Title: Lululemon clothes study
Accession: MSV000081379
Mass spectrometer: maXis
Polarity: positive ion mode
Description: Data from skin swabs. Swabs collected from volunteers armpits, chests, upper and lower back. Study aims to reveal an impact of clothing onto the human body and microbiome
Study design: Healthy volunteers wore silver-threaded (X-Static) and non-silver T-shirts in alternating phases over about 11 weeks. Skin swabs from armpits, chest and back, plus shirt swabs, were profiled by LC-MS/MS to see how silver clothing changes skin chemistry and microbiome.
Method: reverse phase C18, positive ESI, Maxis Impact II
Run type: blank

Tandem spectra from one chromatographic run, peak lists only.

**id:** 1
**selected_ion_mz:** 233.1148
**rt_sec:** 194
|| mass || INTENSITY ||
|| 97.0758 || 0.156 ||
|| 120.0792 || 0.150 ||
|| 133.1066 || 0.277 ||
|| 163.0780 || 0.150 ||
|| 171.0440 || 0.156 ||
|| 176.0786 || 0.173 ||
|| 177.0922 || 0.179 ||
|| 187.0662 || 0.173 ||
|| 190.1210 || 0.179 ||
|| 205.0784 || 0.145 ||
|| 215.1152 || 0.179 ||
|| 216.1876 || 0.150 ||
|| 217.1110 || 0.179 ||
|| 218.1127 || 0.150 ||
|| 221.0875 || 0.254 ||
|| 222.0984 || 0.214 ||
|| 230.1175 || 0.191 ||
|| 233.1146 || 1.000 ||

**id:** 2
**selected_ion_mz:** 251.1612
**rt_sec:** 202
|| mass || INTENSITY ||
|| 99.0436 || 0.179 ||
|| 104.9683 || 0.173 ||
|| 139.0412 || 0.156 ||
|| 145.0985 || 0.168 ||
|| 153.0513 || 0.145 ||
|| 157.1783 || 0.140 ||
|| 165.0868 || 0.140 ||
|| 175.1122 || 0.184 ||
|| 176.0648 || 0.184 ||
|| 189.1085 || 0.134 ||
|| 197.1283 || 0.173 ||
|| 207.1248 || 0.151 ||
|| 211.0891 || 0.190 ||
|| 230.1137 || 0.184 ||
|| 233.1172 || 0.168 ||
|| 233.1537 || 0.140 ||
|| 235.1694 || 0.168 ||
|| 251.1603 || 1.000 ||

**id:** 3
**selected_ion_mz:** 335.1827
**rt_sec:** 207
|| mass || INTENSITY ||
|| 88.0425 || 0.187 ||
|| 111.0796 || 0.134 ||
|| 123.0405 || 0.193 ||
|| 125.0589 || 0.177 ||
|| 131.0712 || 0.171 ||
|| 147.0526 || 0.144 ||
|| 161.0540 || 0.166 ||
|| 165.0899 || 0.171 ||
|| 167.0300 || 0.139 ||
|| 167.0722 || 0.273 ||
|| 243.0351 || 0.193 ||
|| 273.1295 || 0.182 ||
|| 279.1570 || 0.177 ||
|| 287.0918 || 0.160 ||
|| 301.0551 || 0.214 ||
|| 307.0905 || 0.166 ||
|| 317.1718 || 0.278 ||
|| 335.1828 || 1.000 ||

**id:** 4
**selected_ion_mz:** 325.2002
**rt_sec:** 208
|| mass || INTENSITY ||
|| 95.0882 || 0.226 ||
|| 107.0843 || 0.240 ||
|| 121.1043 || 0.267 ||
|| 123.0757 || 0.212 ||
|| 127.0780 || 0.281 ||
|| 127.1112 || 0.233 ||
|| 152.1113 || 0.233 ||
|| 164.0553 || 0.288 ||
|| 167.0686 || 0.219 ||
|| 167.1078 || 0.233 ||
|| 191.0686 || 0.233 ||
|| 223.0927 || 0.329 ||
|| 223.1346 || 0.288 ||
|| 261.1486 || 0.274 ||
|| 263.1623 || 0.219 ||
|| 309.1461 || 0.233 ||
|| 323.1458 || 1.000 ||
|| 323.1823 || 0.404 ||

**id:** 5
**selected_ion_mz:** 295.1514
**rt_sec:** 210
|| mass || INTENSITY ||
|| 96.0968 || 0.219 ||
|| 98.0234 || 0.225 ||
|| 125.0954 || 0.358 ||
|| 149.0956 || 0.199 ||
|| 157.0957 || 0.199 ||
|| 161.0592 || 0.238 ||
|| 167.1092 || 0.199 ||
|| 169.0773 || 0.278 ||
|| 177.1258 || 0.199 ||
|| 183.0990 || 0.205 ||
|| 189.1302 || 0.245 ||
|| 217.1657 || 0.199 ||
|| 225.1707 || 0.192 ||
|| 236.1368 || 0.199 ||
|| 281.0837 || 0.265 ||
|| 288.1457 || 0.258 ||
|| 293.2387 || 0.212 ||
|| 295.1537 || 1.000 ||

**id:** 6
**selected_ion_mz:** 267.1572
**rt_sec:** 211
|| mass || INTENSITY ||
|| 85.0654 || 0.133 ||
|| 99.0812 || 0.149 ||
|| 103.0530 || 0.129 ||
|| 121.1044 || 0.113 ||
|| 167.1486 || 0.165 ||
|| 168.9946 || 0.109 ||
|| 185.1203 || 0.113 ||
|| 191.0385 || 0.149 ||
|| 205.1632 || 0.137 ||
|| 209.1243 || 0.117 ||
|| 215.1398 || 0.121 ||
|| 223.1286 || 0.129 ||
|| 227.1685 || 0.117 ||
|| 233.1444 || 0.117 ||
|| 249.1160 || 0.185 ||
|| 249.1454 || 0.129 ||
|| 258.1149 || 0.133 ||
|| 267.1546 || 1.000 ||

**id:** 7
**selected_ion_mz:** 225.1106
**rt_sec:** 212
|| mass || INTENSITY ||
|| 93.0486 || 0.216 ||
|| 99.0435 || 0.190 ||
|| 127.0758 || 0.293 ||
|| 127.1096 || 0.233 ||
|| 128.0318 || 0.224 ||
|| 135.0801 || 0.198 ||
|| 151.1088 || 0.190 ||
|| 167.1074 || 0.181 ||
|| 171.0616 || 0.250 ||
|| 179.1433 || 0.224 ||
|| 189.0591 || 0.259 ||
|| 191.1494 || 0.259 ||
|| 192.0777 || 0.474 ||
|| 207.1047 || 0.250 ||
|| 207.1383 || 0.336 ||
|| 209.1506 || 0.259 ||
|| 213.0767 || 0.284 ||
|| 225.1089 || 1.000 ||

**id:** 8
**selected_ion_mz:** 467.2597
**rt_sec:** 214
|| mass || INTENSITY ||
|| 149.1248 || 0.124 ||
|| 167.1125 || 0.124 ||
|| 188.0309 || 0.142 ||
|| 189.0481 || 0.149 ||
|| 209.0522 || 0.182 ||
|| 209.1490 || 0.131 ||
|| 225.1111 || 0.124 ||
|| 235.0518 || 0.124 ||
|| 259.1333 || 0.131 ||
|| 309.1756 || 0.164 ||
|| 324.1566 || 0.131 ||
|| 339.1119 || 0.127 ||
|| 352.2184 || 0.138 ||
|| 381.1435 || 0.135 ||
|| 464.7228 || 0.131 ||
|| 465.2034 || 0.280 ||
|| 465.2422 || 0.691 ||
|| 467.2611 || 1.000 ||

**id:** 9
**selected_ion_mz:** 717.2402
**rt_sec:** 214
|| mass || INTENSITY ||
|| 137.0592 || 0.126 ||
|| 181.0207 || 0.210 ||
|| 181.0493 || 1.000 ||
|| 181.0874 || 0.122 ||
|| 182.0517 || 0.171 ||
|| 199.0607 || 0.136 ||
|| 235.1740 || 0.143 ||
|| 325.0823 || 0.122 ||
|| 343.1002 || 0.220 ||
|| 344.0919 || 0.143 ||
|| 381.1299 || 0.213 ||
|| 391.2046 || 0.150 ||
|| 397.2209 || 0.154 ||
|| 432.1544 || 0.178 ||
|| 523.6841 || 0.143 ||
|| 531.1664 || 0.129 ||
|| 537.0760 || 0.161 ||
|| 659.0159 || 0.126 ||

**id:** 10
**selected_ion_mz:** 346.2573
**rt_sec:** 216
|| mass || INTENSITY ||
|| 81.0655 || 0.244 ||
|| 115.0822 || 0.269 ||
|| 135.0849 || 0.213 ||
|| 143.1072 || 0.200 ||
|| 173.1188 || 0.394 ||
|| 189.1212 || 0.206 ||
|| 205.1206 || 0.219 ||
|| 209.1562 || 0.288 ||
|| 247.0415 || 0.213 ||
|| 255.0051 || 0.231 ||
|| 293.1029 || 0.213 ||
|| 309.2073 || 0.312 ||
|| 311.2933 || 0.219 ||
|| 313.1732 || 0.250 ||
|| 327.1254 || 0.244 ||
|| 329.1926 || 0.294 ||
|| 331.1720 || 0.269 ||
|| 346.2595 || 1.000 ||

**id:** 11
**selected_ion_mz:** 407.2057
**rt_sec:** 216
|| mass || INTENSITY ||
|| 127.0805 || 0.116 ||
|| 167.1050 || 0.110 ||
|| 183.1021 || 0.103 ||
|| 195.1008 || 0.116 ||
|| 211.0672 || 0.106 ||
|| 238.0661 || 0.106 ||
|| 244.1671 || 0.113 ||
|| 251.1264 || 0.203 ||
|| 258.1024 || 0.106 ||
|| 267.1710 || 0.106 ||
|| 318.1152 || 0.103 ||
|| 348.2310 || 0.113 ||
|| 361.2024 || 0.132 ||
|| 371.2117 || 0.139 ||
|| 374.1835 || 0.106 ||
|| 400.1041 || 0.129 ||
|| 405.1942 || 0.158 ||
|| 407.2036 || 1.000 ||

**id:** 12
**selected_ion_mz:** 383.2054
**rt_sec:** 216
|| mass || INTENSITY ||
|| 95.0554 || 0.288 ||
|| 123.0396 || 0.568 ||
|| 167.1095 || 0.248 ||
|| 190.0629 || 0.256 ||
|| 213.1758 || 0.296 ||
|| 227.1658 || 0.272 ||
|| 249.0206 || 0.280 ||
|| 276.0950 || 0.256 ||
|| 319.1212 || 0.256 ||
|| 319.1638 || 0.264 ||
|| 363.1812 || 0.256 ||
|| 365.2235 || 0.376 ||
|| 367.2113 || 0.272 ||
|| 368.2516 || 0.288 ||
|| 377.1247 || 0.272 ||
|| 381.1893 || 0.320 ||
|| 381.2235 || 0.408 ||
|| 383.2013 || 1.000 ||

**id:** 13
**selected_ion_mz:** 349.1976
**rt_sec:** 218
|| mass || INTENSITY ||
|| 109.0679 || 0.122 ||
|| 123.0784 || 0.138 ||
|| 125.0948 || 0.110 ||
|| 154.1349 || 0.142 ||
|| 157.0986 || 0.106 ||
|| 189.1133 || 0.134 ||
|| 191.1479 || 0.146 ||
|| 203.0694 || 0.177 ||
|| 212.1304 || 0.134 ||
|| 234.0884 || 0.126 ||
|| 247.1387 || 0.165 ||
|| 249.1164 || 0.122 ||
|| 313.1649 || 0.169 ||
|| 315.2039 || 0.130 ||
|| 331.1685 || 0.118 ||
|| 339.1454 || 0.122 ||
|| 347.2507 || 0.193 ||
|| 349.1995 || 1.000 ||

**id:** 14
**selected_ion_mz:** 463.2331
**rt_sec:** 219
|| mass || INTENSITY ||
|| 107.0512 || 0.363 ||
|| 197.0723 || 0.274 ||
|| 199.0510 || 0.240 ||
|| 211.0787 || 1.000 ||
|| 213.0855 || 0.267 ||
|| 247.1321 || 0.438 ||
|| 281.1577 || 0.658 ||
|| 282.1561 || 0.363 ||
|| 284.1798 || 0.288 ||
|| 321.9411 || 0.260 ||
|| 331.1137 || 0.247 ||
|| 385.7393 || 0.267 ||
|| 391.1974 || 0.247 ||
|| 407.1848 || 0.377 ||
|| 409.2023 || 0.267 ||
|| 427.2778 || 0.329 ||
|| 448.2740 || 0.247 ||
|| 461.2159 || 0.260 ||

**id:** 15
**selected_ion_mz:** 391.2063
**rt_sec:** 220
|| mass || INTENSITY ||
|| 99.0435 || 0.099 ||
|| 105.0723 || 0.093 ||
|| 181.0488 || 0.096 ||
|| 184.1110 || 0.102 ||
|| 193.0847 || 0.096 ||
|| 198.0799 || 0.099 ||
|| 203.0902 || 0.130 ||
|| 235.0976 || 0.124 ||
|| 249.1082 || 0.167 ||
|| 253.0717 || 0.119 ||
|| 258.1404 || 0.116 ||
|| 267.1478 || 0.104 ||
|| 286.0874 || 0.096 ||
|| 333.1682 || 0.192 ||
|| 347.1944 || 0.096 ||
|| 375.2407 || 0.133 ||
|| 389.1924 || 0.144 ||
|| 391.2081 || 1.000 ||

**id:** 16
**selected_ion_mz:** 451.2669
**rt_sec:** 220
|| mass || INTENSITY ||
|| 147.0624 || 0.101 ||
|| 151.0669 || 0.090 ||
|| 223.0925 || 0.095 ||
|| 227.1224 || 0.098 ||
|| 239.1023 || 0.095 ||
|| 247.1006 || 0.092 ||
|| 251.1293 || 0.095 ||
|| 263.1527 || 0.090 ||
|| 273.1508 || 0.092 ||
|| 285.1046 || 0.103 ||
|| 335.1497 || 0.152 ||
|| 335.1830 || 0.122 ||
|| 407.2014 || 0.109 ||
|| 417.2099 || 0.092 ||
|| 433.2477 || 0.133 ||
|| 435.2671 || 0.106 ||
|| 449.2451 || 0.283 ||
|| 451.2646 || 1.000 ||

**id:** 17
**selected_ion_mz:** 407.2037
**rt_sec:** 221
|| mass || INTENSITY ||
|| 111.0485 || 0.089 ||
|| 115.0374 || 0.086 ||
|| 183.1156 || 0.077 ||
|| 209.1188 || 0.077 ||
|| 241.1116 || 0.119 ||
|| 249.1432 || 0.096 ||
|| 251.1281 || 0.287 ||
|| 252.1313 || 0.117 ||
|| 259.1818 || 0.103 ||
|| 275.1297 || 0.082 ||
|| 293.1375 || 0.089 ||
|| 294.1364 || 0.084 ||
|| 310.0684 || 0.079 ||
|| 389.1833 || 0.091 ||
|| 390.1972 || 0.089 ||
|| 391.1129 || 0.089 ||
|| 405.1909 || 0.287 ||
|| 407.2031 || 1.000 ||

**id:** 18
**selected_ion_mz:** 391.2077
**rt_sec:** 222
|| mass || INTENSITY ||
|| 97.0677 || 0.235 ||
|| 107.0866 || 0.228 ||
|| 155.0708 || 0.243 ||
|| 157.0761 || 0.302 ||
|| 172.1209 || 0.265 ||
|| 189.1293 || 0.294 ||
|| 195.0981 || 0.243 ||
|| 203.0911 || 0.382 ||
|| 205.1300 || 0.235 ||
|| 227.1316 || 0.500 ||
|| 235.1133 || 0.265 ||
|| 245.1443 || 0.412 ||
|| 279.0879 || 0.309 ||
|| 335.2595 || 0.235 ||
|| 373.1750 || 0.250 ||
|| 389.1905 || 0.257 ||
|| 389.2508 || 0.647 ||
|| 391.2081 || 1.000 ||

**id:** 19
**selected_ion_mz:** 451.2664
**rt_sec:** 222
|| mass || INTENSITY ||
|| 133.1024 || 0.159 ||
|| 147.0820 || 0.164 ||
|| 167.0716 || 0.238 ||
|| 220.1315 || 0.252 ||
|| 237.0716 || 0.159 ||
|| 307.1192 || 0.164 ||
|| 309.1013 || 0.173 ||
|| 320.0896 || 0.173 ||
|| 390.1525 || 0.187 ||
|| 406.1659 || 0.229 ||
|| 413.1957 || 0.164 ||
|| 427.0245 || 0.168 ||
|| 433.2197 || 0.355 ||
|| 435.2724 || 0.210 ||
|| 436.2675 || 0.182 ||
|| 449.2063 || 0.257 ||
|| 449.2512 || 0.617 ||
|| 451.2641 || 1.000 ||

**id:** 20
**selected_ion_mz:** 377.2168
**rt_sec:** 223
|| mass || INTENSITY ||
|| 102.0630 || 0.362 ||
|| 107.0803 || 0.450 ||
|| 109.0679 || 0.362 ||
|| 115.0766 || 1.000 ||
|| 189.1114 || 0.463 ||
|| 199.0990 || 0.425 ||
|| 217.1398 || 0.613 ||
|| 231.1180 || 0.537 ||
|| 251.0960 || 0.537 ||
|| 295.3302 || 0.412 ||
|| 296.1967 || 0.463 ||
|| 321.1360 || 0.425 ||
|| 341.2391 || 0.438 ||
|| 359.2083 || 0.550 ||
|| 360.2047 || 0.438 ||
|| 365.1666 || 0.425 ||
|| 370.6863 || 0.475 ||
|| 375.1683 || 0.562 ||

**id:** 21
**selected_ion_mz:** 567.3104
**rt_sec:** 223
|| mass || INTENSITY ||
|| 86.0990 || 0.281 ||
|| 119.0859 || 0.237 ||
|| 200.0865 || 0.244 ||
|| 217.1075 || 0.326 ||
|| 225.1264 || 0.267 ||
|| 235.1041 || 0.289 ||
|| 267.1537 || 0.252 ||
|| 272.1582 || 0.341 ||
|| 297.1537 || 0.355 ||
|| 336.2324 || 0.244 ||
|| 343.1273 || 0.281 ||
|| 368.1066 || 0.274 ||
|| 368.2097 || 0.267 ||
|| 446.2404 || 0.319 ||
|| 449.0972 || 0.274 ||
|| 565.2946 || 0.622 ||
|| 565.3109 || 0.348 ||
|| 567.3121 || 1.000 ||

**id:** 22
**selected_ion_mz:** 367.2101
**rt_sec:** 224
|| mass || INTENSITY ||
|| 165.0542 || 0.210 ||
|| 183.0964 || 0.210 ||
|| 195.0677 || 0.278 ||
|| 195.0991 || 1.000 ||
|| 197.0917 || 0.253 ||
|| 207.0911 || 0.222 ||
|| 209.1155 || 0.247 ||
|| 225.1021 || 0.265 ||
|| 236.0726 || 0.210 ||
|| 241.1638 || 0.235 ||
|| 247.0443 || 0.228 ||
|| 249.1466 || 0.210 ||
|| 256.1190 || 0.222 ||
|| 281.1292 || 0.253 ||
|| 349.2051 || 0.210 ||
|| 351.1896 || 0.210 ||
|| 365.1914 || 0.611 ||
|| 367.2084 || 1.000 ||

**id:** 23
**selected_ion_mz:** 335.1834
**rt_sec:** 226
|| mass || INTENSITY ||
|| 163.1156 || 0.140 ||
|| 181.0971 || 0.123 ||
|| 190.0929 || 0.123 ||
|| 205.1034 || 0.152 ||
|| 235.1466 || 0.132 ||
|| 244.1110 || 0.128 ||
|| 246.1251 || 0.148 ||
|| 247.0883 || 0.132 ||
|| 249.1273 || 0.123 ||
|| 257.1529 || 0.115 ||
|| 263.1594 || 0.115 ||
|| 264.1715 || 0.115 ||
|| 267.0960 || 0.136 ||
|| 273.1840 || 0.115 ||
|| 281.0941 || 0.123 ||
|| 308.1668 || 0.152 ||
|| 319.1943 || 0.156 ||
|| 335.1821 || 1.000 ||

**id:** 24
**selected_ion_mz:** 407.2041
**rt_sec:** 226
|| mass || INTENSITY ||
|| 113.0573 || 0.171 ||
|| 161.0973 || 0.180 ||
|| 167.0766 || 0.194 ||
|| 183.1046 || 0.167 ||
|| 185.0798 || 0.144 ||
|| 205.1576 || 0.158 ||
|| 207.1420 || 0.149 ||
|| 253.1626 || 0.149 ||
|| 262.1847 || 0.153 ||
|| 314.1563 || 0.153 ||
|| 359.2121 || 0.153 ||
|| 373.1978 || 0.180 ||
|| 387.1840 || 0.144 ||
|| 391.2463 || 0.180 ||
|| 405.1652 || 0.158 ||
|| 405.1927 || 0.212 ||
|| 405.2246 || 0.225 ||
|| 407.2012 || 1.000 ||

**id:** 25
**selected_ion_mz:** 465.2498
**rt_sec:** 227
|| mass || INTENSITY ||
|| 128.0793 || 0.559 ||
|| 139.0719 || 0.691 ||
|| 167.0768 || 0.456 ||
|| 181.0545 || 0.824 ||
|| 193.0147 || 0.471 ||
|| 217.1457 || 1.000 ||
|| 239.1144 || 0.471 ||
|| 245.1410 || 0.735 ||
|| 268.1293 || 0.471 ||
|| 275.2123 || 0.471 ||
|| 337.1350 || 0.471 ||
|| 367.2130 || 0.529 ||
|| 402.2503 || 0.471 ||
|| 413.2061 || 0.647 ||
|| 429.2151 || 0.574 ||
|| 447.2427 || 0.824 ||
|| 463.2335 || 0.838 ||
|| 465.2491 || 0.897 ||

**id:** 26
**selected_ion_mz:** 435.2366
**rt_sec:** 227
|| mass || INTENSITY ||
|| 107.0640 || 0.222 ||
|| 112.0918 || 0.210 ||
|| 135.0849 || 0.210 ||
|| 158.0886 || 0.204 ||
|| 161.0874 || 0.271 ||
|| 167.0793 || 0.198 ||
|| 206.0773 || 0.228 ||
|| 213.0857 || 0.210 ||
|| 213.1148 || 0.198 ||
|| 244.0770 || 0.247 ||
|| 263.1241 || 0.222 ||
|| 325.1044 || 0.210 ||
|| 415.2389 || 0.204 ||
|| 418.2917 || 0.222 ||
|| 433.1924 || 0.333 ||
|| 433.2210 || 0.444 ||
|| 433.2663 || 0.222 ||
|| 435.2345 || 1.000 ||

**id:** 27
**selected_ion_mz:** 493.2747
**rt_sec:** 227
|| mass || INTENSITY ||
|| 83.0898 || 0.169 ||
|| 182.1548 || 0.141 ||
|| 189.0731 || 0.207 ||
|| 189.1142 || 0.164 ||
|| 223.0932 || 0.141 ||
|| 227.1419 || 0.141 ||
|| 234.1524 || 0.169 ||
|| 255.0974 || 0.169 ||
|| 260.1574 || 0.169 ||
|| 271.1244 || 0.174 ||
|| 363.1411 || 0.146 ||
|| 395.2909 || 0.178 ||
|| 455.2715 || 0.169 ||
|| 472.3188 || 0.155 ||
|| 477.2528 || 0.164 ||
|| 491.2265 || 0.263 ||
|| 491.2587 || 0.413 ||
|| 493.2787 || 1.000 ||

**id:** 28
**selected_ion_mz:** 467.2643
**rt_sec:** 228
|| mass || INTENSITY ||
|| 107.0845 || 0.182 ||
|| 163.1182 || 0.182 ||
|| 179.1434 || 0.177 ||
|| 189.0948 || 0.177 ||
|| 250.0838 || 0.177 ||
|| 281.0881 || 0.310 ||
|| 297.1363 || 0.273 ||
|| 305.1573 || 0.208 ||
|| 351.1753 || 0.171 ||
|| 411.2182 || 0.267 ||
|| 421.0084 || 0.187 ||
|| 421.2658 || 0.182 ||
|| 431.2362 || 0.193 ||
|| 448.2724 || 0.208 ||
|| 449.2415 || 0.241 ||
|| 451.2407 || 0.251 ||
|| 465.2462 || 1.000 ||
|| 467.2627 || 0.898 ||

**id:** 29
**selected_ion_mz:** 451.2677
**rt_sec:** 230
|| mass || INTENSITY ||
|| 121.0672 || 0.201 ||
|| 125.0613 || 0.159 ||
|| 125.0970 || 0.180 ||
|| 126.0521 || 0.142 ||
|| 155.0757 || 0.142 ||
|| 155.1090 || 0.146 ||
|| 197.1171 || 0.151 ||
|| 234.1826 || 0.180 ||
|| 241.1176 || 0.159 ||
|| 249.1053 || 0.142 ||
|| 251.1273 || 0.201 ||
|| 323.2467 || 0.142 ||
|| 351.1701 || 0.188 ||
|| 393.1987 || 0.159 ||
|| 431.2339 || 0.172 ||
|| 435.2639 || 0.268 ||
|| 449.2545 || 0.494 ||
|| 451.2684 || 1.000 ||

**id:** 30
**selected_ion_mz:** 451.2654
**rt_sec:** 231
|| mass || INTENSITY ||
|| 127.1140 || 0.149 ||
|| 151.0742 || 0.149 ||
|| 183.0936 || 0.179 ||
|| 194.1365 || 0.153 ||
|| 223.0957 || 0.217 ||
|| 231.1254 || 0.196 ||
|| 233.1929 || 0.162 ||
|| 265.1432 || 0.149 ||
|| 275.1472 || 0.192 ||
|| 309.1357 || 0.162 ||
|| 319.1917 || 0.157 ||
|| 335.1842 || 0.434 ||
|| 341.2053 || 0.166 ||
|| 413.2271 || 0.200 ||
|| 431.2279 || 0.370 ||
|| 433.2233 || 0.179 ||
|| 449.2528 || 0.434 ||
|| 451.2660 || 1.000 ||

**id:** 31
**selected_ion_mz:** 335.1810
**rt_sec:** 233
|| mass || INTENSITY ||
|| 95.0863 || 0.307 ||
|| 99.0454 || 0.307 ||
|| 107.0926 || 0.287 ||
|| 113.0635 || 0.396 ||
|| 113.0826 || 0.416 ||
|| 115.1183 || 0.327 ||
|| 151.1182 || 0.267 ||
|| 153.0806 || 0.297 ||
|| 155.1022 || 0.366 ||
|| 190.1311 || 0.297 ||
|| 209.1183 || 0.356 ||
|| 215.0549 || 0.317 ||
|| 225.0961 || 0.277 ||
|| 233.1738 || 0.366 ||
|| 317.2237 || 0.337 ||
|| 319.1881 || 0.317 ||
|| 327.1464 || 0.277 ||
|| 335.1820 || 1.000 ||

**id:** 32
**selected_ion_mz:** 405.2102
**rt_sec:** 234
|| mass || INTENSITY ||
|| 125.0592 || 0.264 ||
|| 167.0758 || 0.201 ||
|| 171.1050 || 0.316 ||
|| 181.0437 || 0.236 ||
|| 187.0967 || 0.218 ||
|| 189.1100 || 0.236 ||
|| 199.0970 || 0.368 ||
|| 217.1055 || 0.270 ||
|| 227.1283 || 0.919 ||
|| 228.1301 || 0.264 ||
|| 233.0809 || 0.293 ||
|| 245.1404 || 0.649 ||
|| 369.1932 || 0.276 ||
|| 373.2202 || 0.247 ||
|| 385.2291 || 0.247 ||
|| 386.2244 || 0.328 ||
|| 387.2039 || 1.000 ||
|| 388.2012 || 0.425 ||

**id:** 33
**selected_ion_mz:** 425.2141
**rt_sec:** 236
|| mass || INTENSITY ||
|| 167.1072 || 0.112 ||
|| 174.1040 || 0.126 ||
|| 193.0842 || 0.105 ||
|| 195.1310 || 0.119 ||
|| 267.1379 || 0.126 ||
|| 271.1302 || 0.116 ||
|| 274.0829 || 0.158 ||
|| 275.1337 || 0.116 ||
|| 305.1827 || 0.109 ||
|| 327.6905 || 0.112 ||
|| 335.2135 || 0.126 ||
|| 336.2097 || 0.112 ||
|| 338.2247 || 0.123 ||
|| 351.1598 || 0.179 ||
|| 363.1894 || 0.137 ||
|| 409.2238 || 0.116 ||
|| 423.1916 || 0.172 ||
|| 425.2137 || 1.000 ||

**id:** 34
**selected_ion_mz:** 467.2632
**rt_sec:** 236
|| mass || INTENSITY ||
|| 125.0923 || 0.258 ||
|| 169.0513 || 0.219 ||
|| 171.1057 || 0.206 ||
|| 181.0848 || 0.206 ||
|| 191.0804 || 0.264 ||
|| 196.1115 || 0.245 ||
|| 229.0753 || 0.213 ||
|| 239.1330 || 0.213 ||
|| 247.1287 || 0.226 ||
|| 248.1315 || 0.219 ||
|| 251.1648 || 0.361 ||
|| 257.1269 || 0.226 ||
|| 267.0923 || 0.252 ||
|| 298.1665 || 0.219 ||
|| 452.2541 || 0.226 ||
|| 465.1583 || 0.297 ||
|| 465.2445 || 0.516 ||
|| 467.2584 || 1.000 ||

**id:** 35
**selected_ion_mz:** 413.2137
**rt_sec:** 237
|| mass || INTENSITY ||
|| 82.0742 || 0.087 ||
|| 93.0696 || 0.090 ||
|| 183.1005 || 0.087 ||
|| 183.1284 || 0.090 ||
|| 205.1001 || 0.087 ||
|| 208.1114 || 0.087 ||
|| 223.1383 || 0.101 ||
|| 257.1320 || 0.087 ||
|| 303.0935 || 0.090 ||
|| 315.2153 || 0.090 ||
|| 327.0956 || 0.093 ||
|| 363.2461 || 0.120 ||
|| 377.2261 || 0.150 ||
|| 379.2523 || 0.114 ||
|| 411.1867 || 0.196 ||
|| 411.2350 || 0.134 ||
|| 411.3020 || 0.090 ||
|| 413.2125 || 1.000 ||

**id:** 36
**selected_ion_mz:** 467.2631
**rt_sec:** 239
|| mass || INTENSITY ||
|| 85.0672 || 0.418 ||
|| 117.0688 || 0.336 ||
|| 123.0870 || 0.312 ||
|| 137.0592 || 0.295 ||
|| 194.0921 || 0.344 ||
|| 208.0629 || 0.410 ||
|| 251.1210 || 0.467 ||
|| 252.1285 || 0.295 ||
|| 281.1439 || 0.303 ||
|| 293.1351 || 0.303 ||
|| 309.1501 || 0.361 ||
|| 317.1422 || 0.320 ||
|| 336.1899 || 0.336 ||
|| 379.1650 || 0.295 ||
|| 449.2863 || 0.320 ||
|| 465.2501 || 0.615 ||
|| 465.2735 || 0.713 ||
|| 467.2625 || 1.000 ||

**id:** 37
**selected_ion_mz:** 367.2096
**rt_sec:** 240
|| mass || INTENSITY ||
|| 95.0650 || 0.242 ||
|| 125.0568 || 0.201 ||
|| 125.0858 || 0.215 ||
|| 163.1156 || 0.221 ||
|| 171.1137 || 0.269 ||
|| 195.0312 || 0.228 ||
|| 245.0796 || 0.215 ||
|| 251.1278 || 0.221 ||
|| 277.2172 || 0.201 ||
|| 305.1641 || 0.269 ||
|| 319.1636 || 0.215 ||
|| 331.2261 || 0.201 ||
|| 347.1873 || 0.201 ||
|| 349.2372 || 0.201 ||
|| 351.2455 || 0.208 ||
|| 365.2072 || 0.262 ||
|| 365.2169 || 0.201 ||
|| 367.2099 || 1.000 ||

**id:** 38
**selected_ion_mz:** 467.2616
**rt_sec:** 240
|| mass || INTENSITY ||
|| 101.0634 || 0.184 ||
|| 179.0687 || 0.305 ||
|| 208.1176 || 0.174 ||
|| 209.0811 || 0.195 ||
|| 254.1152 || 0.174 ||
|| 257.0826 || 0.184 ||
|| 277.1381 || 0.168 ||
|| 279.1521 || 0.195 ||
|| 294.1383 || 0.253 ||
|| 349.2051 || 0.179 ||
|| 351.1601 || 0.284 ||
|| 367.2109 || 0.316 ||
|| 374.0869 || 0.168 ||
|| 450.2475 || 0.216 ||
|| 451.2758 || 0.205 ||
|| 465.2080 || 0.168 ||
|| 465.2655 || 0.495 ||
|| 467.2612 || 1.000 ||

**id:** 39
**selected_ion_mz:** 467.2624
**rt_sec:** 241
|| mass || INTENSITY ||
|| 121.0629 || 0.159 ||
|| 135.0802 || 0.163 ||
|| 151.0573 || 0.163 ||
|| 165.0902 || 0.192 ||
|| 184.0723 || 0.159 ||
|| 214.1363 || 0.159 ||
|| 233.1173 || 0.183 ||
|| 251.1236 || 0.678 ||
|| 261.1083 || 0.572 ||
|| 289.1307 || 0.168 ||
|| 293.1328 || 0.351 ||
|| 309.1701 || 0.240 ||
|| 326.1787 || 0.163 ||
|| 361.6623 || 0.197 ||
|| 464.2184 || 0.178 ||
|| 465.2490 || 0.418 ||
|| 465.7499 || 0.188 ||
|| 467.2616 || 1.000 ||

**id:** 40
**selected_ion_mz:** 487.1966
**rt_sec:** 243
|| mass || INTENSITY ||
|| 165.0546 || 0.120 ||
|| 177.0556 || 0.324 ||
|| 178.0599 || 0.132 ||
|| 190.0712 || 0.110 ||
|| 196.0898 || 0.095 ||
|| 229.1242 || 0.107 ||
|| 233.1175 || 0.139 ||
|| 238.0847 || 0.110 ||
|| 251.1321 || 0.154 ||
|| 261.1119 || 0.205 ||
|| 265.0952 || 0.100 ||
|| 272.1002 || 0.100 ||
|| 325.1442 || 1.000 ||
|| 326.1477 || 0.244 ||
|| 335.1927 || 0.100 ||
|| 355.1141 || 0.115 ||
|| 471.2393 || 0.102 ||
|| 485.3117 || 0.110 ||

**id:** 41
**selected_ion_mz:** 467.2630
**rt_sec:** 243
|| mass || INTENSITY ||
|| 123.0409 || 0.305 ||
|| 163.0751 || 0.305 ||
|| 178.9998 || 0.415 ||
|| 182.0930 || 0.313 ||
|| 207.1021 || 0.331 ||
|| 237.1116 || 0.297 ||
|| 251.1264 || 0.568 ||
|| 261.0983 || 0.339 ||
|| 262.1012 || 0.288 ||
|| 272.1288 || 0.297 ||
|| 309.1698 || 0.415 ||
|| 413.2486 || 0.297 ||
|| 449.1312 || 0.339 ||
|| 465.2013 || 0.704 ||
|| 465.2465 || 0.508 ||
|| 465.2579 || 0.432 ||
|| 465.2749 || 1.000 ||
|| 467.2618 || 0.966 ||

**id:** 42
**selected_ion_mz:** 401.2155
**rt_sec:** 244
|| mass || INTENSITY ||
|| 163.0418 || 0.130 ||
|| 175.0975 || 0.215 ||
|| 195.1065 || 0.126 ||
|| 207.0760 || 0.122 ||
|| 207.0989 || 0.141 ||
|| 239.0994 || 0.126 ||
|| 249.1106 || 0.115 ||
|| 252.1666 || 0.126 ||
|| 285.1620 || 0.130 ||
|| 287.0686 || 0.126 ||
|| 287.1968 || 0.137 ||
|| 299.1168 || 0.152 ||
|| 355.0460 || 0.126 ||
|| 365.2405 || 0.122 ||
|| 385.2275 || 0.159 ||
|| 399.1802 || 0.148 ||
|| 399.2836 || 0.130 ||
|| 401.2187 || 1.000 ||

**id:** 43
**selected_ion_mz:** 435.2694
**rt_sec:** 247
|| mass || INTENSITY ||
|| 131.0832 || 0.101 ||
|| 162.0623 || 0.098 ||
|| 197.1372 || 0.111 ||
|| 209.0800 || 0.133 ||
|| 213.1118 || 0.238 ||
|| 227.1272 || 0.253 ||
|| 228.1327 || 0.113 ||
|| 231.1198 || 0.172 ||
|| 245.1319 || 0.197 ||
|| 261.1107 || 0.150 ||
|| 367.0039 || 0.101 ||
|| 383.2059 || 0.170 ||
|| 401.2164 || 0.528 ||
|| 417.2421 || 0.111 ||
|| 417.2581 || 0.155 ||
|| 433.2135 || 0.123 ||
|| 433.2509 || 0.130 ||
|| 435.2735 || 1.000 ||

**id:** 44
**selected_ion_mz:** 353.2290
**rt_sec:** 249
|| mass || INTENSITY ||
|| 81.0727 || 0.109 ||
|| 101.0495 || 0.109 ||
|| 105.0705 || 0.106 ||
|| 165.0992 || 0.120 ||
|| 173.1258 || 0.109 ||
|| 191.0472 || 0.109 ||
|| 203.1093 || 0.116 ||
|| 205.1037 || 0.113 ||
|| 237.0718 || 0.109 ||
|| 252.0880 || 0.109 ||
|| 273.1383 || 0.130 ||
|| 312.2043 || 0.127 ||
|| 335.1745 || 0.130 ||
|| 335.2365 || 0.130 ||
|| 339.0576 || 0.116 ||
|| 351.1617 || 0.137 ||
|| 351.2169 || 0.260 ||
|| 353.2312 || 1.000 ||

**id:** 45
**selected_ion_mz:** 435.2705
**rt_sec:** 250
|| mass || INTENSITY ||
|| 101.0576 || 0.089 ||
|| 167.0734 || 0.126 ||
|| 175.0387 || 0.089 ||
|| 191.1067 || 0.094 ||
|| 201.0820 || 0.091 ||
|| 209.1189 || 0.103 ||
|| 245.1174 || 0.100 ||
|| 291.0916 || 0.111 ||
|| 312.2043 || 0.106 ||
|| 319.1570 || 0.114 ||
|| 331.1143 || 0.106 ||
|| 333.2159 || 0.146 ||
|| 351.2257 || 0.091 ||
|| 391.2071 || 0.109 ||
|| 417.2557 || 0.163 ||
|| 433.2195 || 0.249 ||
|| 433.2558 || 0.160 ||
|| 435.2711 || 1.000 ||

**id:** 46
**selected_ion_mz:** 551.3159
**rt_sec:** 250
|| mass || INTENSITY ||
|| 171.0828 || 0.142 ||
|| 184.0709 || 0.255 ||
|| 189.1115 || 0.159 ||
|| 284.1310 || 0.151 ||
|| 302.1594 || 0.155 ||
|| 331.1107 || 0.193 ||
|| 333.1875 || 0.201 ||
|| 336.2107 || 0.155 ||
|| 351.2050 || 0.176 ||
|| 369.0703 || 0.155 ||
|| 395.1645 || 0.146 ||
|| 427.2718 || 0.151 ||
|| 433.1827 || 0.193 ||
|| 453.2853 || 0.167 ||
|| 493.2527 || 0.155 ||
|| 548.2980 || 0.163 ||
|| 549.3141 || 0.393 ||
|| 551.3159 || 1.000 ||

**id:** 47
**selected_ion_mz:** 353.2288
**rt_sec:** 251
|| mass || INTENSITY ||
|| 139.0811 || 0.117 ||
|| 141.0917 || 0.109 ||
|| 163.1135 || 0.109 ||
|| 183.1505 || 0.135 ||
|| 188.9662 || 0.126 ||
|| 203.1402 || 0.139 ||
|| 223.0930 || 0.135 ||
|| 223.1406 || 0.135 ||
|| 231.0966 || 0.117 ||
|| 233.1233 || 0.170 ||
|| 247.0915 || 0.148 ||
|| 261.1442 || 0.117 ||
|| 275.1575 || 0.122 ||
|| 299.2237 || 0.113 ||
|| 306.2053 || 0.152 ||
|| 307.0911 || 0.113 ||
|| 351.2165 || 0.139 ||
|| 353.2281 || 1.000 ||

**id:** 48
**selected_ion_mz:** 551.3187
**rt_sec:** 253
|| mass || INTENSITY ||
|| 193.0865 || 0.255 ||
|| 207.1133 || 0.172 ||
|| 209.0972 || 0.206 ||
|| 222.1808 || 0.177 ||
|| 227.1117 || 0.191 ||
|| 233.1263 || 0.201 ||
|| 235.1192 || 0.172 ||
|| 252.1382 || 0.181 ||
|| 326.6788 || 0.216 ||
|| 335.1843 || 0.196 ||
|| 419.2491 || 0.230 ||
|| 453.2888 || 0.191 ||
|| 480.3155 || 0.172 ||
|| 493.2745 || 0.235 ||
|| 531.2973 || 0.206 ||
|| 549.2964 || 0.588 ||
|| 549.3349 || 0.598 ||
|| 551.3170 || 1.000 ||

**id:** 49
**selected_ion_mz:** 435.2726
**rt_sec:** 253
|| mass || INTENSITY ||
|| 109.0658 || 0.066 ||
|| 115.0374 || 0.068 ||
|| 128.0838 || 0.064 ||
|| 137.0245 || 0.070 ||
|| 183.0626 || 0.064 ||
|| 191.0691 || 0.072 ||
|| 195.0620 || 0.062 ||
|| 209.1217 || 0.074 ||
|| 215.1284 || 0.064 ||
|| 216.1461 || 0.064 ||
|| 275.1561 || 0.072 ||
|| 367.0947 || 0.076 ||
|| 377.1519 || 0.064 ||
|| 377.2338 || 0.098 ||
|| 397.2135 || 0.076 ||
|| 433.2180 || 0.129 ||
|| 433.2581 || 0.214 ||
|| 435.2693 || 1.000 ||

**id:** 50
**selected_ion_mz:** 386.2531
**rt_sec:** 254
|| mass || INTENSITY ||
|| 161.1000 || 0.308 ||
|| 165.0877 || 0.417 ||
|| 179.0742 || 0.292 ||
|| 233.0779 || 0.300 ||
|| 233.1539 || 0.283 ||
|| 245.0829 || 0.267 ||
|| 259.1208 || 0.342 ||
|| 296.1761 || 0.325 ||
|| 297.1811 || 0.267 ||
|| 307.0957 || 0.283 ||
|| 307.1995 || 0.267 ||
|| 309.0837 || 0.292 ||
|| 331.1938 || 0.292 ||
|| 333.2537 || 0.267 ||
|| 349.1919 || 0.300 ||
|| 351.2125 || 0.267 ||
|| 368.2448 || 0.583 ||
|| 386.2537 || 1.000 ||

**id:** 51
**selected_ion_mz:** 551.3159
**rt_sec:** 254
|| mass || INTENSITY ||
|| 109.0617 || 0.256 ||
|| 127.1120 || 0.323 ||
|| 166.0654 || 0.278 ||
|| 184.0713 || 0.361 ||
|| 216.0875 || 0.263 ||
|| 248.2513 || 0.263 ||
|| 251.1275 || 0.263 ||
|| 253.2210 || 0.263 ||
|| 335.1305 || 0.271 ||
|| 347.1839 || 0.301 ||
|| 393.2504 || 0.316 ||
|| 427.1479 || 0.286 ||
|| 435.2334 || 0.286 ||
|| 519.1466 || 0.293 ||
|| 549.2007 || 0.436 ||
|| 549.3040 || 1.000 ||
|| 549.3715 || 0.391 ||
|| 551.3179 || 0.602 ||

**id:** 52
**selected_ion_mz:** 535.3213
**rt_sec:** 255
|| mass || INTENSITY ||
|| 193.0840 || 0.141 ||
|| 209.1247 || 0.137 ||
|| 219.1577 || 0.148 ||
|| 235.1256 || 0.133 ||
|| 239.1522 || 0.167 ||
|| 249.1443 || 0.160 ||
|| 273.1186 || 0.137 ||
|| 319.1606 || 0.163 ||
|| 411.2027 || 0.167 ||
|| 433.2159 || 0.133 ||
|| 459.2321 || 0.133 ||
|| 477.2467 || 0.179 ||
|| 515.2249 || 0.167 ||
|| 515.2867 || 0.156 ||
|| 533.2284 || 0.145 ||
|| 533.2763 || 0.361 ||
|| 533.3114 || 0.479 ||
|| 535.3226 || 1.000 ||

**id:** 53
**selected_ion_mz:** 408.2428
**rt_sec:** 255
|| mass || INTENSITY ||
|| 83.0880 || 0.696 ||
|| 137.0600 || 0.609 ||
|| 154.0979 || 0.740 ||
|| 170.1032 || 0.740 ||
|| 194.0760 || 0.761 ||
|| 211.1322 || 0.804 ||
|| 212.1015 || 0.674 ||
|| 241.1613 || 0.609 ||
|| 266.1079 || 0.696 ||
|| 269.1214 || 0.740 ||
|| 279.0848 || 0.631 ||
|| 291.1591 || 0.609 ||
|| 317.1749 || 0.631 ||
|| 346.1867 || 0.696 ||
|| 364.2730 || 0.631 ||
|| 365.1973 || 0.631 ||
|| 406.2280 || 1.000 ||
|| 406.2558 || 0.652 ||

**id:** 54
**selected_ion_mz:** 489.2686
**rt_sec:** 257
|| mass || INTENSITY ||
|| 125.0970 || 0.544 ||
|| 142.0988 || 0.468 ||
|| 165.1285 || 0.506 ||
|| 209.1100 || 0.481 ||
|| 211.1394 || 0.570 ||
|| 227.1253 || 0.646 ||
|| 243.0311 || 0.722 ||
|| 245.1422 || 0.620 ||
|| 249.1556 || 0.506 ||
|| 261.0425 || 1.000 ||
|| 286.1415 || 0.481 ||
|| 335.1850 || 0.696 ||
|| 377.2034 || 0.468 ||
|| 453.2501 || 0.519 ||
|| 471.2620 || 0.835 ||
|| 487.1806 || 0.658 ||
|| 487.2610 || 0.519 ||
|| 487.3153 || 0.671 ||

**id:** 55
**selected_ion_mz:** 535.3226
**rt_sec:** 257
|| mass || INTENSITY ||
|| 109.0990 || 0.211 ||
|| 111.1149 || 0.242 ||
|| 177.0916 || 0.230 ||
|| 195.1119 || 0.261 ||
|| 199.1381 || 0.217 ||
|| 214.1013 || 0.230 ||
|| 245.1201 || 0.236 ||
|| 267.1554 || 0.255 ||
|| 301.1731 || 0.211 ||
|| 335.1838 || 0.217 ||
|| 377.1632 || 0.230 ||
|| 415.2502 || 0.236 ||
|| 419.2369 || 0.280 ||
|| 434.1525 || 0.224 ||
|| 445.2687 || 0.224 ||
|| 499.2992 || 0.199 ||
|| 533.2954 || 0.696 ||
|| 535.3238 || 1.000 ||

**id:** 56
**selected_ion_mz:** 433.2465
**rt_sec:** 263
|| mass || INTENSITY ||
|| 107.0866 || 0.814 ||
|| 123.0827 || 0.837 ||
|| 172.1104 || 0.814 ||
|| 176.1468 || 0.721 ||
|| 181.0490 || 0.860 ||
|| 183.1801 || 0.791 ||
|| 222.1482 || 0.721 ||
|| 231.1723 || 0.837 ||
|| 234.1431 || 0.814 ||
|| 235.0979 || 0.907 ||
|| 246.1440 || 0.791 ||
|| 267.1189 || 0.791 ||
|| 286.2124 || 0.837 ||
|| 333.1827 || 1.000 ||
|| 415.2315 || 0.837 ||
|| 416.2737 || 0.837 ||
|| 421.7116 || 0.744 ||
|| 431.2352 || 0.791 ||

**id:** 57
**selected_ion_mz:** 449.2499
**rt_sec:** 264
|| mass || INTENSITY ||
|| 109.0643 || 0.684 ||
|| 124.0767 || 0.286 ||
|| 133.0655 || 0.694 ||
|| 169.1164 || 0.316 ||
|| 192.1192 || 0.286 ||
|| 228.1243 || 0.357 ||
|| 243.1040 || 0.316 ||
|| 251.1228 || 0.326 ||
|| 283.1279 || 0.316 ||
|| 292.1490 || 0.377 ||
|| 297.1351 || 0.479 ||
|| 331.1864 || 0.326 ||
|| 353.1911 || 0.347 ||
|| 364.2156 || 0.316 ||
|| 392.1807 || 0.306 ||
|| 447.1817 || 0.306 ||
|| 447.2389 || 0.418 ||
|| 449.2545 || 1.000 ||

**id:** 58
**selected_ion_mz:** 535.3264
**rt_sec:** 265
|| mass || INTENSITY ||
|| 133.1016 || 0.167 ||
|| 177.0546 || 0.219 ||
|| 178.0948 || 0.158 ||
|| 272.2402 || 0.167 ||
|| 274.1329 || 0.167 ||
|| 276.1512 || 0.158 ||
|| 297.1158 || 0.172 ||
|| 305.0843 || 0.172 ||
|| 354.2061 || 0.167 ||
|| 379.2004 || 0.340 ||
|| 384.2118 || 0.167 ||
|| 401.2157 || 0.181 ||
|| 423.1647 || 0.191 ||
|| 519.3220 || 0.186 ||
|| 520.3359 || 0.177 ||
|| 532.2830 || 0.223 ||
|| 533.3077 || 0.377 ||
|| 535.3245 || 1.000 ||

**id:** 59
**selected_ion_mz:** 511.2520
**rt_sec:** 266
|| mass || INTENSITY ||
|| 123.0826 || 0.151 ||
|| 149.0981 || 0.166 ||
|| 165.0875 || 0.201 ||
|| 183.0983 || 0.127 ||
|| 193.1638 || 0.239 ||
|| 227.1387 || 0.127 ||
|| 251.1226 || 0.124 ||
|| 302.1829 || 0.124 ||
|| 309.1507 || 0.235 ||
|| 313.1649 || 0.135 ||
|| 353.6587 || 0.139 ||
|| 432.2082 || 0.135 ||
|| 434.1438 || 0.131 ||
|| 468.2282 || 0.154 ||
|| 475.3220 || 0.124 ||
|| 508.3071 || 0.208 ||
|| 509.2830 || 0.251 ||
|| 511.2525 || 1.000 ||

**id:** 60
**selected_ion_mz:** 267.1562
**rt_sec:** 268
|| mass || INTENSITY ||
|| 95.0863 || 0.283 ||
|| 111.0860 || 0.372 ||
|| 121.0671 || 0.230 ||
|| 149.1516 || 0.239 ||
|| 152.0672 || 0.203 ||
|| 166.0561 || 0.257 ||
|| 179.1086 || 0.221 ||
|| 189.1275 || 0.310 ||
|| 205.1317 || 0.354 ||
|| 206.0226 || 0.345 ||
|| 220.1577 || 0.319 ||
|| 223.1300 || 0.239 ||
|| 231.1387 || 0.442 ||
|| 232.1207 || 0.257 ||
|| 248.1762 || 0.212 ||
|| 249.1487 || 0.292 ||
|| 250.1793 || 0.239 ||
|| 267.1555 || 1.000 ||
